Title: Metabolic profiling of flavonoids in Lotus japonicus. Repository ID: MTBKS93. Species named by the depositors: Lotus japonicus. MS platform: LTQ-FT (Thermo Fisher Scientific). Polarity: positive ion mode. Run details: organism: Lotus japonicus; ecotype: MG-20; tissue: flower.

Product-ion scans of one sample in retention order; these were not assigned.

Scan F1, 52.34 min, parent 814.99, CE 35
242.10 6
342.10 4
343.96 10
345.94 17
401.97 4
437.97 72
439.15 20
440.01 100
441.02 9
441.97 21
455.58 4
456.37 3
457.76 5
531.96 15
533.99 19
617.01 5
619.17 4

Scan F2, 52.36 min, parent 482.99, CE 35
439.98 83
440.96 32
441.93 100
442.92 15
457.46 7
458.55 3
459.56 9

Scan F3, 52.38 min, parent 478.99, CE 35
437.91 100
438.93 20
455.54 9

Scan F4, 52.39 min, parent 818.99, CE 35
242.11 6
244.13 3
344.11 8
345.15 4
346.00 17
347.94 15
437.97 24
439.31 16
439.99 100
441.11 24
441.92 100
442.91 16
443.91 18
457.58 7
459.62 7
534.07 13
535.08 4
535.99 19
619.09 6
620.93 11

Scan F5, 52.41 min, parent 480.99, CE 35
438.00 39
439.17 17
440.01 100
441.05 16
455.66 4
456.86 3
457.63 9

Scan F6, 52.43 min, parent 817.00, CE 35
242.09 8
244.13 4
343.95 11
345.32 4
346.04 12
348.05 4
437.94 50
439.29 17
440.00 100
441.04 19
442.01 34
443.03 3
455.39 3
457.38 7
531.90 8
533.97 16
534.84 3
535.94 5
619.13 5

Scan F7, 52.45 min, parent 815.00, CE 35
242.10 7
244.07 7
343.97 14
346.12 17
437.94 86
438.96 14
440.01 100
441.07 12
442.08 15
455.46 7
532.04 6
533.99 11
535.19 3
616.98 4
619.15 7

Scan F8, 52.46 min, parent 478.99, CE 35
437.97 100
438.98 13
455.64 7

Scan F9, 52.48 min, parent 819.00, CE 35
242.07 7
244.11 6
343.98 6
346.05 17
346.94 3
347.98 12
437.96 19
439.23 8
439.95 100
440.95 22
441.94 91
442.98 18
444.05 15
457.57 5
459.51 4
533.95 14
535.94 13
619.09 5
621.08 5

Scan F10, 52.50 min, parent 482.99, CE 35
439.64 4
440.27 100
441.34 36
442.07 67
456.96 4
457.67 11
458.79 3
459.58 5

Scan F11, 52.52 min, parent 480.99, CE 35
437.97 27
438.93 12
439.91 100
440.95 16
457.60 8

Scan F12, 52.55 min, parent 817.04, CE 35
242.19 6
244.22 4
344.00 9
345.43 4
346.04 15
348.15 8
437.93 43
438.93 9
439.98 100
441.03 20
441.99 48
443.10 5
444.03 4
457.76 6
531.90 8
533.99 15
535.06 4
535.88 8
619.16 5

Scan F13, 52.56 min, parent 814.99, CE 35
242.14 12
344.01 14
345.05 3
346.06 15
437.95 100
438.98 14
440.00 90
440.97 11
441.99 21
455.54 7
456.99 4
457.63 4
531.90 11
532.90 4
533.97 14
535.99 4
616.97 8
619.04 5

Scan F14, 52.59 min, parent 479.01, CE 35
437.94 100
438.95 15
455.55 8

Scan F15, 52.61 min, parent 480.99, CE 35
437.97 11
438.99 13
439.91 100
441.01 16
457.48 11

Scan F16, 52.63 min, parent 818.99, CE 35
242.22 8
244.15 5
344.00 9
345.17 3
345.99 15
347.11 4
348.05 19
437.97 14
439.12 10
440.00 100
440.96 22
441.95 99
442.96 19
444.06 22
457.25 8
459.63 4
534.08 16
535.00 4
536.03 10
537.03 4
619.06 8
621.08 9

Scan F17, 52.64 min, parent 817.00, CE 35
242.12 6
344.07 9
346.09 14
348.04 7
437.94 35
438.95 9
439.95 100
440.98 14
441.93 46
442.91 5
444.06 6
455.41 4
457.60 3
533.83 14
535.02 4
535.93 10
618.69 3
619.52 4

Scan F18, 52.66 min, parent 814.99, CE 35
242.20 17
336.18 4
342.78 4
343.91 11
346.18 15
347.83 8
404.19 7
438.11 67
438.87 14
439.99 100
441.08 8
442.09 27
455.45 7
456.05 4
457.72 10
532.07 25
533.07 4
536.08 6
617.28 4

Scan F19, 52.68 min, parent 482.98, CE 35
440.01 76
441.04 34
441.95 100
442.97 17
457.36 8
458.63 6
459.59 9

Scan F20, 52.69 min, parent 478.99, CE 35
438.03 100
438.97 16
455.57 8

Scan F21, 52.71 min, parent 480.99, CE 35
437.96 20
438.97 12
439.96 100
441.06 16
457.60 8

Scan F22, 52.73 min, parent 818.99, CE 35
242.09 6
244.12 5
344.00 7
346.01 17
347.95 12
438.02 20
438.96 5
440.01 100
441.20 25
441.95 72
442.97 12
443.95 10
457.55 5
459.60 5
534.03 12
534.93 3
535.95 12
619.07 5
621.04 4

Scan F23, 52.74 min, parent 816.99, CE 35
242.14 6
244.18 5
343.98 10
346.13 16
348.10 6
437.96 41
439.18 15
440.07 100
441.08 19
442.00 33
443.05 4
443.97 3
457.49 7
531.96 6
534.04 15
534.99 4
535.97 5
617.13 3
619.09 7
621.17 3

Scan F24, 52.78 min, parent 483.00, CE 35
440.02 88
440.99 34
441.94 100
442.92 17
457.51 8
458.49 4
459.48 9

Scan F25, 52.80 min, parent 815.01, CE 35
242.14 12
244.05 5
255.15 6
342.28 7
344.02 19
345.11 5
346.00 11
347.76 7
404.39 3
437.94 86
438.99 10
440.04 100
441.14 20
441.95 31
531.99 10
533.11 5
533.89 18
535.92 6
554.10 4
617.10 8
619.23 11
722.82 4

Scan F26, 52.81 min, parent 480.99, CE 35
438.01 8
439.01 13
440.01 100
440.95 17
457.50 8

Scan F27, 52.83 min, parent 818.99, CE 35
242.06 7
244.02 5
344.03 6
345.99 18
347.96 11
437.99 22
439.35 11
440.00 100
440.97 18
441.92 91
442.91 15
443.92 13
456.90 3
457.64 7
459.65 4
532.06 3
533.91 16
534.86 3
535.95 12
618.99 5
621.07 7

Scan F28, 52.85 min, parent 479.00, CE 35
438.01 100
438.98 13
455.51 8

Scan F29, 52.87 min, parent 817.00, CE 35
242.13 9
244.14 4
344.00 11
346.05 16
347.99 5
437.97 36
439.08 9
439.98 100
440.97 20
441.93 47
443.00 6
443.88 5
456.80 3
457.65 3
532.04 6
533.89 18
535.90 8
619.10 4

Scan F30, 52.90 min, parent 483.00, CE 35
440.23 100
441.28 26
442.03 54
457.56 9
459.57 4
